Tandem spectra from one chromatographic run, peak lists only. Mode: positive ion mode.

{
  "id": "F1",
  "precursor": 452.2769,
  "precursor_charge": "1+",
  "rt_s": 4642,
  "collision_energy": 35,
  "peaks": [[434.2497, 1.000], [391.2405, 0.090]]
}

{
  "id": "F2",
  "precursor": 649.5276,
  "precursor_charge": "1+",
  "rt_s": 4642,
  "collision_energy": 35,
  "peaks": [[631.4128, 0.336], [606.7582, 0.109], [605.7563, 0.142], [603.5687, 0.122], [553.7808, 0.134], [537.8480, 0.149], [533.9961, 0.104], [517.5027, 0.187], [332.3361, 0.117], [184.0111, 1.000]]
}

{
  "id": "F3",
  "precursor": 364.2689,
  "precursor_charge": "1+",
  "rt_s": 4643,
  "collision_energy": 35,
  "peaks": [[347.1198, 0.234], [346.2651, 1.000], [328.8142, 0.321], [295.3164, 0.131], [251.0990, 0.304], [223.2611, 0.194], [169.0395, 0.094], [167.0304, 0.096], [134.9745, 0.146], [106.9253, 0.105]]
}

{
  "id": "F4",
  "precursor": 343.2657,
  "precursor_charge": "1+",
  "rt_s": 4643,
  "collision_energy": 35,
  "peaks": [[325.2380, 1.000]]
}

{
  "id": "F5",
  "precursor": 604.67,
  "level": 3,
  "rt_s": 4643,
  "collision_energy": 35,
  "peaks": [[530.7592, 0.140], [365.5645, 0.115], [340.5333, 0.249], [294.4892, 0.222], [266.5721, 0.301], [265.2705, 1.000], [248.4087, 0.136], [247.1409, 0.112], [238.0594, 0.125], [177.2916, 0.127]]
}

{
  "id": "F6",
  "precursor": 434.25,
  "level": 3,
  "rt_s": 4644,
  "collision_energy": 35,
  "peaks": [[416.6078, 0.062], [391.2311, 1.000], [311.1093, 0.109], [308.3863, 0.043], [307.1905, 0.127], [280.3077, 0.240], [251.2751, 0.068], [237.2054, 0.119]]
}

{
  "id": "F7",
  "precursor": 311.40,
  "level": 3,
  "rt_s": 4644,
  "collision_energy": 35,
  "peaks": [[293.4099, 0.456], [237.2620, 0.961], [191.2260, 0.223], [153.0984, 0.250], [149.0769, 0.371], [136.5491, 0.141], [134.9055, 1.000], [125.2209, 0.237], [121.1881, 0.429], [95.2305, 0.289]]
}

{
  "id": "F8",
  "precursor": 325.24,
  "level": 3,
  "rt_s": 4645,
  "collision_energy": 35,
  "peaks": [[307.2806, 1.000], [289.2766, 0.047], [247.2604, 0.313], [243.0980, 0.045], [225.2041, 0.091], [168.7870, 0.041], [151.0363, 0.073]]
}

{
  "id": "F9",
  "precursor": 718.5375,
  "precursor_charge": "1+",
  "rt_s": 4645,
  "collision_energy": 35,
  "peaks": [[577.5836, 1.000], [576.9404, 0.200]]
}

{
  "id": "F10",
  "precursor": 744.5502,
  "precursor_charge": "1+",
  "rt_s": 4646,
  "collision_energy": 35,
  "peaks": [[728.3202, 0.169], [604.5854, 1.000], [603.6793, 0.197]]
}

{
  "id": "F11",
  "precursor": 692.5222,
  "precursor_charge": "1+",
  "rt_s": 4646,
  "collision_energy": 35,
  "peaks": [[551.4563, 1.000]]
}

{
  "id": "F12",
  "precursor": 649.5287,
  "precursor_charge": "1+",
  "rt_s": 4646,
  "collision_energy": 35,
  "peaks": [[631.5161, 0.421], [613.1071, 0.096], [600.3928, 0.076], [587.4049, 0.076], [584.1150, 0.058], [541.0183, 0.071], [455.7393, 0.092], [379.1531, 0.073], [350.7164, 0.078], [184.0401, 1.000]]
}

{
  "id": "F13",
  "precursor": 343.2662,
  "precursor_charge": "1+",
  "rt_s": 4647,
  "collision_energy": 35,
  "peaks": [[325.2488, 1.000]]
}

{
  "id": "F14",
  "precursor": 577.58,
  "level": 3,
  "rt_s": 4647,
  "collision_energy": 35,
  "peaks": [[503.6723, 0.179], [485.3372, 0.044], [321.3580, 0.143], [303.2725, 0.045], [265.2873, 1.000], [247.3195, 0.148], [238.8799, 0.350], [237.5238, 0.151], [208.9715, 0.080]]
}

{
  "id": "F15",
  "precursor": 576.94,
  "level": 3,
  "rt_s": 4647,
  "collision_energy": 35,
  "peaks": [[503.7087, 0.189], [378.2590, 0.074], [321.6525, 0.068], [265.3163, 1.000], [247.1511, 0.233], [239.1784, 0.267], [237.5658, 0.052], [191.2636, 0.058]]
}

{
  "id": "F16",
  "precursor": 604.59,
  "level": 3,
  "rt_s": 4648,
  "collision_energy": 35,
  "peaks": [[530.5922, 0.766], [340.4619, 0.177], [339.3907, 0.141], [321.1542, 0.274], [266.0791, 0.179], [265.3076, 1.000], [248.6928, 0.155], [247.2451, 0.254], [246.1570, 0.171], [205.3211, 0.156]]
}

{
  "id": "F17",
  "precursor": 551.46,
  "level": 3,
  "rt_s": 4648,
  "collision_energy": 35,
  "peaks": [[315.3686, 0.144], [297.3809, 0.179], [266.9938, 0.086], [239.0053, 1.000], [210.9460, 0.432], [165.4085, 0.667]]
}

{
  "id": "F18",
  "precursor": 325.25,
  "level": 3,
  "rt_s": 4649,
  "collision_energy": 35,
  "peaks": [[307.2646, 1.000], [249.4649, 0.054], [247.2068, 0.336], [225.1393, 0.157], [183.1853, 0.098], [173.1096, 0.047], [171.2251, 0.049], [168.9580, 0.061], [166.9812, 0.051], [123.0514, 0.069]]
}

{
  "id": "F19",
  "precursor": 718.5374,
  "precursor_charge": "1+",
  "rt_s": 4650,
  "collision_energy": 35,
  "peaks": [[577.5179, 1.000]]
}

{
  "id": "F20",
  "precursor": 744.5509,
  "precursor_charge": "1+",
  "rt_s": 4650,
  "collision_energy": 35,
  "peaks": [[727.3738, 0.167], [603.5242, 1.000]]
}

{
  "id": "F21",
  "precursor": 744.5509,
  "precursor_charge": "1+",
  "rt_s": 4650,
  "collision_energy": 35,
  "peaks": [[728.3470, 0.176], [727.6564, 0.044], [604.5583, 1.000], [603.5764, 0.233]]
}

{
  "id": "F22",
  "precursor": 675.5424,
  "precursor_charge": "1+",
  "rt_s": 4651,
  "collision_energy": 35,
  "peaks": [[657.5399, 1.000], [646.1673, 0.090], [642.7137, 0.042], [615.4963, 0.042], [596.3618, 0.046], [587.4755, 0.082], [578.8754, 0.111], [562.2897, 0.106], [534.3451, 0.049], [420.4709, 0.122]]
}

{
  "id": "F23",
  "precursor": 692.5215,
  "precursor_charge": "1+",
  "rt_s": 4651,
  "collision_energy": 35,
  "peaks": [[651.6589, 0.086], [551.4785, 1.000]]
}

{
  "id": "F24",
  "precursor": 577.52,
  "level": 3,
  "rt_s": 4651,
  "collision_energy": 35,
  "peaks": [[503.4086, 0.098], [323.3111, 0.058], [321.1923, 0.311], [313.4318, 0.066], [265.2833, 1.000], [247.2769, 0.135], [239.2151, 0.437], [237.1237, 0.179], [218.9869, 0.047], [189.2773, 0.050]]
}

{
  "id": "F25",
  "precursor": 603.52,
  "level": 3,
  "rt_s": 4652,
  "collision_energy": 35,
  "peaks": [[529.6235, 0.233], [340.1777, 0.042], [339.3421, 0.159], [337.4782, 0.049], [331.8146, 0.044], [323.3922, 0.117], [265.2983, 1.000], [247.2538, 0.361], [191.0208, 0.051]]
}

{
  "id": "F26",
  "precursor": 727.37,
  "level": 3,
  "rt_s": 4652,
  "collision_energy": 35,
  "peaks": [[639.0569, 0.251], [535.1767, 0.239], [491.3139, 0.425], [489.1392, 0.400], [387.3470, 0.198], [385.4113, 0.126], [312.8593, 1.000], [295.0679, 0.215], [279.3828, 0.126], [269.2321, 0.120]]
}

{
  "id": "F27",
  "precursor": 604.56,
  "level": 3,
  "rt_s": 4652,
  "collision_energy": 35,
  "peaks": [[529.8596, 0.093], [511.8569, 0.190], [340.1217, 0.202], [339.1472, 0.140], [322.3922, 0.090], [266.2453, 0.472], [265.4015, 1.000], [238.0353, 0.129], [208.8770, 0.096], [191.1796, 0.104]]
}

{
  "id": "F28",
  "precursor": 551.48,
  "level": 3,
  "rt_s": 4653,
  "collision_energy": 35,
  "peaks": [[312.3434, 0.128], [239.0579, 1.000], [211.0941, 0.062], [210.2680, 0.062], [193.0260, 0.069]]
}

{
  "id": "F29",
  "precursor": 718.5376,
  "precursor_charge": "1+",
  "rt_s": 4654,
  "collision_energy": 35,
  "peaks": [[577.7186, 1.000], [577.1141, 0.354]]
}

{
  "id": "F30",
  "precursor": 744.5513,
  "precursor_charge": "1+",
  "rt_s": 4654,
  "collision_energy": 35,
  "peaks": [[727.5408, 0.100], [603.5037, 1.000]]
}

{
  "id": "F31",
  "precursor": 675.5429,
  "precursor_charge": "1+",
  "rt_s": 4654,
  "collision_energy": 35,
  "peaks": [[657.6925, 1.000], [639.3139, 0.054], [595.3604, 0.114], [589.9954, 0.312], [587.6060, 0.062], [562.1208, 0.066], [484.3515, 0.101], [483.2045, 0.079], [421.3681, 0.059], [312.2009, 0.068]]
}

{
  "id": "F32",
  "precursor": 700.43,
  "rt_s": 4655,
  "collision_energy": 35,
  "peaks": [[683.2228, 1.000], [639.3246, 0.044], [364.3156, 0.723], [337.3661, 0.187], [269.0750, 0.041]]
}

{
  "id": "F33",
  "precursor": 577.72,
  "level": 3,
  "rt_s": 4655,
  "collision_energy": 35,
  "peaks": [[503.6942, 0.476], [377.4373, 0.049], [321.3154, 0.138], [303.6593, 0.061], [295.4301, 0.087], [265.2237, 1.000], [247.2294, 0.231], [239.0182, 0.479], [237.2823, 0.141], [221.3198, 0.065]]
}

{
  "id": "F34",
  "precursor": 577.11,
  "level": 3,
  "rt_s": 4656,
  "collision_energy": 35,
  "peaks": [[503.6375, 0.212], [321.1443, 0.110], [313.2753, 0.065], [266.7254, 0.224], [265.2505, 1.000], [247.2446, 0.479], [239.1037, 0.329], [237.7238, 0.142], [164.8963, 0.084], [163.2794, 0.053]]
}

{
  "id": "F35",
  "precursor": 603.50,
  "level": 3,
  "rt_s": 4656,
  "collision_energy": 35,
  "peaks": [[529.8093, 0.164], [501.5381, 0.043], [413.5400, 0.043], [339.2773, 0.257], [265.3313, 1.000], [247.4021, 0.199]]
}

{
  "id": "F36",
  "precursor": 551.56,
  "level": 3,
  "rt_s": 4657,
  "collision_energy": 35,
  "peaks": [[537.0281, 0.167], [341.1028, 0.251], [313.3962, 0.277], [267.4146, 0.607], [239.0417, 1.000], [211.1274, 0.572]]
}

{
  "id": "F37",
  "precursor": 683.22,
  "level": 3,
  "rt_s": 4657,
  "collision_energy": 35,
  "peaks": [[665.2628, 0.613], [595.2686, 0.376], [551.0748, 0.266], [506.9885, 0.352], [490.8530, 0.499], [445.2625, 0.224], [353.1782, 0.305], [269.2168, 0.422], [266.3383, 1.000], [255.0180, 0.199]]
}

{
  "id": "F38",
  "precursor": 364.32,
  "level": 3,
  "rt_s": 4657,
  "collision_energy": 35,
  "peaks": [[266.3643, 1.000]]
}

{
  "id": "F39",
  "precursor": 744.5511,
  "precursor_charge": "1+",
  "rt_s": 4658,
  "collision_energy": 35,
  "peaks": [[603.6520, 1.000]]
}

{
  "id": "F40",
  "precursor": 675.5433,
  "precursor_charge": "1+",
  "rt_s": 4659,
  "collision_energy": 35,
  "peaks": [[666.0881, 0.275], [657.4042, 1.000], [577.3059, 0.088], [569.4370, 0.070], [517.7644, 0.094], [473.5779, 0.069], [471.3797, 0.082], [458.2350, 0.080], [447.4293, 0.055], [431.1018, 0.079]]
}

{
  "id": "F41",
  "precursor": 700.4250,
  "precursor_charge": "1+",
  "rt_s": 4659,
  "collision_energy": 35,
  "peaks": [[683.3167, 1.000], [682.5418, 0.183], [681.3453, 0.043], [665.3699, 0.047], [639.2575, 0.082], [507.1743, 0.040], [364.3018, 0.943], [337.3554, 0.180], [266.3355, 0.098]]
}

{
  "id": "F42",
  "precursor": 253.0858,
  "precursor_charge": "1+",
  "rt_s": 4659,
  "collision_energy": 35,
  "peaks": [[246.9239, 0.057], [235.1665, 0.568], [225.0771, 0.206], [217.2502, 0.164], [211.0506, 0.072], [179.2156, 0.057], [150.9439, 1.000], [133.1486, 0.050], [129.0678, 0.075], [102.8533, 0.075]]
}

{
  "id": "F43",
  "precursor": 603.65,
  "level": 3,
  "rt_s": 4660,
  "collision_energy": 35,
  "peaks": [[529.8575, 0.044], [339.4028, 0.153], [323.5594, 0.068], [321.2921, 0.287], [265.2528, 1.000], [247.0730, 0.187]]
}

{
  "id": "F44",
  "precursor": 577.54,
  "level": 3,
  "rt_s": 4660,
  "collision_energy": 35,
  "peaks": [[503.3765, 0.218], [313.1437, 0.134], [297.4304, 0.212], [275.3516, 0.101], [265.3060, 1.000], [247.1424, 0.350], [239.1738, 0.425], [219.2644, 0.160], [179.0702, 0.073], [177.2651, 0.058]]
}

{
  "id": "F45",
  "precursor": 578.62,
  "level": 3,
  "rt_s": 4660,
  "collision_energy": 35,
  "peaks": [[504.7780, 0.198], [361.8621, 0.206], [335.8361, 0.290], [321.3913, 0.537], [266.2695, 0.539], [265.2793, 0.596], [247.4272, 0.307], [239.1464, 1.000], [238.2477, 0.652], [177.3743, 0.250]]
}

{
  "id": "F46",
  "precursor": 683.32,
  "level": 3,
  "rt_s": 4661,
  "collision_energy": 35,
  "peaks": [[579.5459, 0.329], [576.9938, 0.389], [491.2661, 0.330], [427.3908, 0.278], [353.5161, 0.312], [312.6868, 0.486], [299.3696, 0.311], [297.0653, 0.505], [268.9437, 0.489], [266.2817, 1.000]]
}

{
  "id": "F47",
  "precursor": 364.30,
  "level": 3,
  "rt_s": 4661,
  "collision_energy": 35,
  "peaks": [[266.3180, 1.000]]
}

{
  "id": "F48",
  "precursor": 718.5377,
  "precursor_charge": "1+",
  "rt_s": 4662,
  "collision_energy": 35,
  "peaks": [[578.6077, 0.696], [577.5589, 1.000]]
}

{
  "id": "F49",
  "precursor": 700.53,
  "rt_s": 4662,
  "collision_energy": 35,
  "peaks": [[683.3718, 0.715], [682.6070, 0.184], [671.6099, 0.042], [664.9619, 0.048], [364.3555, 1.000], [339.3267, 0.042], [337.2744, 0.316]]
}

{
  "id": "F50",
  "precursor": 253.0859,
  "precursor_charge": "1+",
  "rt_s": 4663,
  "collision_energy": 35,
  "peaks": [[237.9359, 0.473], [235.2181, 0.870], [217.0633, 0.241], [211.2011, 0.119], [197.1984, 0.205], [191.0535, 0.085], [183.1092, 0.108], [152.0107, 0.082], [151.0693, 1.000], [128.8770, 0.178]]
}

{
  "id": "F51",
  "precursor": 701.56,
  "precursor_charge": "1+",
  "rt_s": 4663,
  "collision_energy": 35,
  "peaks": [[684.3946, 0.582], [683.4963, 0.226], [365.3524, 0.421], [364.3060, 1.000], [338.3654, 0.094], [337.3584, 0.199], [267.1708, 0.046], [266.3304, 0.057]]
}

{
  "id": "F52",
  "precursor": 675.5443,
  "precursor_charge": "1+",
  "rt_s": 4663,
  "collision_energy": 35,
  "peaks": [[658.4802, 1.000], [657.6060, 0.198], [641.2420, 0.125], [633.5436, 0.135], [599.4783, 0.099], [534.4578, 0.100], [532.2846, 0.123], [418.8176, 0.116], [393.2115, 0.116], [289.1478, 0.098]]
}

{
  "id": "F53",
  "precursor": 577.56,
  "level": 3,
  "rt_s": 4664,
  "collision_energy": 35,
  "peaks": [[503.6198, 0.402], [419.3739, 0.102], [321.0881, 0.088], [265.3874, 1.000], [249.2622, 0.079], [247.4097, 0.335], [239.6889, 0.067], [239.0072, 0.917], [237.1939, 0.100], [221.2157, 0.086]]
}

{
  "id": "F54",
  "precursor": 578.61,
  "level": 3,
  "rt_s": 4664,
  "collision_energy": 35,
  "peaks": [[504.6116, 0.117], [503.8829, 0.164], [321.5291, 0.199], [266.3844, 0.379], [265.2609, 1.000], [247.2063, 0.418], [240.2465, 0.222], [238.8922, 0.655], [237.0874, 0.417], [209.2778, 0.099]]
}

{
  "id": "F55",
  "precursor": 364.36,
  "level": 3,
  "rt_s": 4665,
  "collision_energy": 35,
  "peaks": [[266.2773, 1.000]]
}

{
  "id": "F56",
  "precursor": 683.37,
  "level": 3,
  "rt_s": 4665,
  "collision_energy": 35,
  "peaks": [[639.4236, 0.190], [589.4821, 1.000], [579.5771, 0.362], [419.0061, 0.152], [281.0654, 0.126], [266.5270, 0.241], [255.0159, 0.331]]
}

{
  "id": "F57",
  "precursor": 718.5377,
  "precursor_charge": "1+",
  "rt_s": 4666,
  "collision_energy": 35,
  "peaks": [[578.5681, 0.591], [577.5460, 1.000]]
}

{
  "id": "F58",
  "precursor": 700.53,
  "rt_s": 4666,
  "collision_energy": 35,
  "peaks": [[683.2960, 0.414], [682.5110, 0.134], [364.3517, 1.000], [337.3931, 0.143], [266.1738, 0.045]]
}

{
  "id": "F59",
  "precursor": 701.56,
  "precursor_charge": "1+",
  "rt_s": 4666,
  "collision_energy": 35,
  "peaks": [[684.3847, 1.000], [683.3168, 0.098], [570.2997, 0.106], [559.4061, 0.119], [489.0564, 0.138], [365.2073, 0.929], [364.2571, 0.724], [338.3283, 0.119], [337.4160, 0.103], [269.1997, 0.101]]
}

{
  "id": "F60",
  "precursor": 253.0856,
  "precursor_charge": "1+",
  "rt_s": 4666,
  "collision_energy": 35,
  "peaks": [[237.7744, 0.323], [235.2025, 0.292], [226.2152, 0.077], [225.0783, 0.269], [217.2720, 0.121], [210.9336, 0.103], [207.0598, 0.076], [199.2107, 0.069], [151.0334, 1.000], [128.9783, 0.078]]
}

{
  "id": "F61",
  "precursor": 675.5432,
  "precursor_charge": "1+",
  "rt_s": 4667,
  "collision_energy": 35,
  "peaks": [[658.4536, 1.000], [657.4929, 0.616], [640.8813, 0.078], [573.6457, 0.169], [528.5158, 0.083], [505.8292, 0.135], [498.1081, 0.140], [229.1511, 0.056]]
}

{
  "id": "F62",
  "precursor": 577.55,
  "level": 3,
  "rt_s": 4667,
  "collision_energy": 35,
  "peaks": [[503.6702, 0.680], [283.2633, 0.173], [265.3538, 1.000], [262.2434, 0.371], [218.9069, 0.272], [177.4851, 0.411]]
}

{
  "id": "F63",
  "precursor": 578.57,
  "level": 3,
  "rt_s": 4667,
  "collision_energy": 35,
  "peaks": [[504.6766, 0.433], [503.6820, 0.242], [294.3976, 0.315], [265.2366, 1.000], [247.5533, 0.120], [221.3018, 0.269], [220.3391, 0.230], [186.9087, 0.240], [182.0833, 0.182]]
}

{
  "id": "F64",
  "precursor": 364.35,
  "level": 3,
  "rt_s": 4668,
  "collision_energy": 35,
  "peaks": [[266.4241, 1.000]]
}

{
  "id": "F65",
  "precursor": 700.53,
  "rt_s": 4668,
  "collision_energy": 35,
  "peaks": [[683.3118, 0.420], [682.5526, 0.166], [364.2834, 1.000], [337.2972, 0.269], [268.9530, 0.040]]
}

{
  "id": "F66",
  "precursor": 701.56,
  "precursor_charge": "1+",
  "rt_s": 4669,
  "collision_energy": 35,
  "peaks": [[684.2865, 0.138], [683.4909, 0.372], [666.1727, 0.059], [657.1535, 0.130], [647.8163, 0.055], [625.0832, 0.062], [533.9345, 0.088], [397.2595, 0.095], [365.4089, 0.303], [364.3057, 1.000]]
}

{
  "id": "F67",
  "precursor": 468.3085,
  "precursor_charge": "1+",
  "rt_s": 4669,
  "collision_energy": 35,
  "peaks": [[450.4090, 1.000], [184.0698, 0.803]]
}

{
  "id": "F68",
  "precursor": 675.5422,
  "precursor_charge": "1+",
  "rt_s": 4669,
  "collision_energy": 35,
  "peaks": [[659.0500, 0.554], [618.0605, 1.000], [547.6820, 0.542], [535.6616, 0.468], [331.1611, 0.375], [322.3270, 0.374]]
}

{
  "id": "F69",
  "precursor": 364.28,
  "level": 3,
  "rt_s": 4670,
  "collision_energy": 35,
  "peaks": [[266.3233, 1.000]]
}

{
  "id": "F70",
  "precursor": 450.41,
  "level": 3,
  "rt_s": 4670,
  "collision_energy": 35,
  "peaks": [[391.3266, 1.000], [163.0557, 0.044]]
}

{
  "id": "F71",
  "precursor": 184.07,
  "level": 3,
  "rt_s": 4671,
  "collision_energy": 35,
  "peaks": [[166.0759, 0.345], [125.0848, 0.218], [104.0332, 0.047], [85.9544, 1.000]]
}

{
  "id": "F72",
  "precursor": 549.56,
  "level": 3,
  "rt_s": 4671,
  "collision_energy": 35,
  "peaks": [[475.6806, 0.099], [313.4297, 1.000], [285.1169, 0.228], [265.2043, 0.188], [239.0211, 0.217], [237.2592, 0.401], [209.2632, 0.054], [162.9789, 0.275]]
}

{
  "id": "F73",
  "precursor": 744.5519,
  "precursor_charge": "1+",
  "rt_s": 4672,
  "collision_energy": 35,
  "peaks": [[604.5726, 1.000], [603.6386, 0.103]]
}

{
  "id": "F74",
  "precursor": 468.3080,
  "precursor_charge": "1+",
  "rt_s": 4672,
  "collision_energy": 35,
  "peaks": [[450.3863, 1.000], [184.0109, 0.786]]
}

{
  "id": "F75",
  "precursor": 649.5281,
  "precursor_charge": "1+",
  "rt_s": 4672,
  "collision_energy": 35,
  "peaks": [[632.2139, 0.229], [631.5497, 0.753], [603.0009, 0.355], [597.6536, 0.669], [589.6576, 0.337], [506.0847, 0.185], [493.0989, 0.368], [481.7919, 0.379], [404.9999, 0.185], [184.0696, 1.000]]
}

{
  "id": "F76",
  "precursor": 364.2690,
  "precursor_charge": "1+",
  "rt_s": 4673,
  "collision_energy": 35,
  "peaks": [[347.1590, 0.119], [346.1404, 1.000], [327.1787, 0.063], [326.1252, 0.059], [275.0992, 0.123], [197.1332, 0.059], [163.1976, 0.070], [159.0566, 0.059], [121.0046, 0.058], [107.0886, 0.076]]
}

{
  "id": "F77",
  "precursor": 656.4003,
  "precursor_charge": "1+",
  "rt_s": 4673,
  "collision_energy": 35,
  "peaks": [[639.2887, 1.000], [621.1077, 0.100], [551.2426, 0.043], [535.3212, 0.059], [488.5003, 0.041], [410.9216, 0.052], [313.0972, 0.089], [308.8070, 0.048], [269.1146, 0.139]]
}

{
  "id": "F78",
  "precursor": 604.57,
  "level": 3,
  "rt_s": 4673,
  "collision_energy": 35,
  "peaks": [[530.8342, 0.519], [502.7204, 0.437], [340.6492, 0.426], [339.3996, 0.630], [266.3949, 0.762], [265.7105, 0.903], [248.3784, 1.000], [247.3813, 0.221]]
}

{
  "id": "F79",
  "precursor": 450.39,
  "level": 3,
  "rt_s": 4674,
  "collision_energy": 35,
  "peaks": [[414.3256, 0.057], [391.2586, 1.000], [255.1771, 0.054], [127.0600, 0.089]]
}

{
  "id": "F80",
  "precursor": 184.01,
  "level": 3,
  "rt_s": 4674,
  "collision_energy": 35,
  "peaks": [[124.8729, 0.352], [103.9992, 0.103], [85.9300, 1.000]]
}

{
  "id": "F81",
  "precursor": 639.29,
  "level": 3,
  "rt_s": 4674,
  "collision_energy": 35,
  "peaks": [[411.3120, 0.464], [343.2258, 0.289], [297.0817, 1.000], [294.9885, 0.986]]
}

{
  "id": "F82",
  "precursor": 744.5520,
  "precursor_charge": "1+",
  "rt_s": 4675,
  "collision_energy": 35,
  "peaks": [[604.6705, 1.000], [603.9003, 0.383]]
}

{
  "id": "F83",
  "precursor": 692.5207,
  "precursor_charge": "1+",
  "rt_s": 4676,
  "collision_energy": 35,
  "peaks": [[551.6603, 1.000], [551.0468, 0.243]]
}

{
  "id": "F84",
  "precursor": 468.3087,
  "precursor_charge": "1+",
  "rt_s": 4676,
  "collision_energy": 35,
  "peaks": [[450.3938, 1.000], [184.0703, 0.935]]
}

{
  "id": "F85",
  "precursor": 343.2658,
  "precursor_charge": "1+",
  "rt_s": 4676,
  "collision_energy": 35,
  "peaks": [[325.2425, 1.000]]
}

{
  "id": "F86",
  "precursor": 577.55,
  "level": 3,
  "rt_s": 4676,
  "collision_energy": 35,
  "peaks": [[503.7255, 0.498], [385.2194, 0.190], [335.2098, 0.152], [321.1738, 0.278], [295.3263, 0.126], [265.2568, 1.000], [247.2454, 0.551], [239.2677, 0.770], [236.9671, 0.334], [209.1076, 0.162]]
}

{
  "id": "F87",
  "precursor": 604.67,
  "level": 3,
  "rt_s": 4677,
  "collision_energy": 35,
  "peaks": [[477.3422, 0.132], [321.8011, 0.269], [266.1763, 0.262], [265.0017, 1.000], [194.2720, 0.230]]
}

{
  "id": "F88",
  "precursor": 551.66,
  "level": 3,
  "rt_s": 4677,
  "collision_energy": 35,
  "peaks": [[239.0922, 1.000], [237.2665, 0.289], [220.9530, 0.085], [211.1064, 0.247], [164.8224, 0.097]]
}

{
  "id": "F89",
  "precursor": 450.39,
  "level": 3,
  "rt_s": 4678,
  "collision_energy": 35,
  "peaks": [[391.3135, 1.000]]
}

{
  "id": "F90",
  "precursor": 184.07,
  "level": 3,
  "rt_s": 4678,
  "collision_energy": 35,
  "peaks": [[124.9679, 0.157], [85.9490, 1.000], [70.6902, 0.048], [59.7561, 0.143]]
}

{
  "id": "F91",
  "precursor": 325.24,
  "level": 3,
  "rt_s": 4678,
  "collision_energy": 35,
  "peaks": [[307.3283, 1.000], [247.2512, 0.227], [225.1560, 0.161], [211.1050, 0.093], [209.1563, 0.055], [197.1580, 0.065], [185.0745, 0.104], [171.1662, 0.106], [122.9404, 0.058], [94.9497, 0.080]]
}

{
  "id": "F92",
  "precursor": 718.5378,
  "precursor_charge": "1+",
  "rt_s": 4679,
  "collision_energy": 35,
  "peaks": [[577.5301, 1.000], [576.6926, 0.073]]
}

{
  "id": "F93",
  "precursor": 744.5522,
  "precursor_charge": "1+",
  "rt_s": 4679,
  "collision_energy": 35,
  "peaks": [[603.5542, 1.000]]
}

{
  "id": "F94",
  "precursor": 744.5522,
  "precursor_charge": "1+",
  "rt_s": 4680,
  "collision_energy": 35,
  "peaks": [[604.5645, 1.000], [603.8021, 0.228]]
}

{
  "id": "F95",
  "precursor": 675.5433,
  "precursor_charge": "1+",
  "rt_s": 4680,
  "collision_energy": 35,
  "peaks": [[657.5073, 1.000], [636.1664, 0.164], [628.2550, 0.097], [603.6791, 0.273], [598.5645, 0.206], [592.9483, 0.186], [587.2626, 0.140], [586.3632, 0.088], [444.3826, 0.110], [353.1776, 0.097]]
}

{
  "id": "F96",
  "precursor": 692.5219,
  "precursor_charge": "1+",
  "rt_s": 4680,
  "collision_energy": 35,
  "peaks": [[551.6761, 1.000], [551.0595, 0.166]]
}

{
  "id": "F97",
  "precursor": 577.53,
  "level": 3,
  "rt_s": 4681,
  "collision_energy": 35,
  "peaks": [[503.6054, 0.461], [321.2405, 0.105], [313.3207, 0.075], [303.3101, 0.071], [275.6425, 0.096], [265.3632, 1.000], [247.3536, 0.348], [239.1496, 0.441], [237.0345, 0.154], [165.1647, 0.091]]
}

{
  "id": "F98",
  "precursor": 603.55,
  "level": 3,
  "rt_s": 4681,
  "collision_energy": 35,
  "peaks": [[573.7799, 0.065], [547.3636, 0.142], [529.6271, 0.272], [415.6481, 0.090], [339.3312, 0.242], [321.4621, 0.100], [293.2426, 0.062], [265.4370, 1.000], [261.3078, 0.074], [247.1770, 0.156]]
}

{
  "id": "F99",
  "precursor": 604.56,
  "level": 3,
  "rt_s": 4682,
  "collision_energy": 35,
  "peaks": [[530.3326, 0.078], [405.3554, 0.071], [371.3324, 0.053], [340.2568, 0.064], [321.2308, 0.088], [266.3154, 0.413], [265.2921, 1.000], [248.2557, 0.090], [247.2528, 0.092], [191.0846, 0.046]]
}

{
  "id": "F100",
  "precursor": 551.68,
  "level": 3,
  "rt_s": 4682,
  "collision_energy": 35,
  "peaks": [[315.7885, 0.095], [313.4097, 0.123], [266.9167, 0.056], [239.1451, 1.000], [210.9370, 0.174]]
}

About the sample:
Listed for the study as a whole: food metagenome, blank sample
Acquired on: LTQ-FT (Thermo Fisher Scientific)
Run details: food: Cheeses (processed); organism: food metagenome
Dataset: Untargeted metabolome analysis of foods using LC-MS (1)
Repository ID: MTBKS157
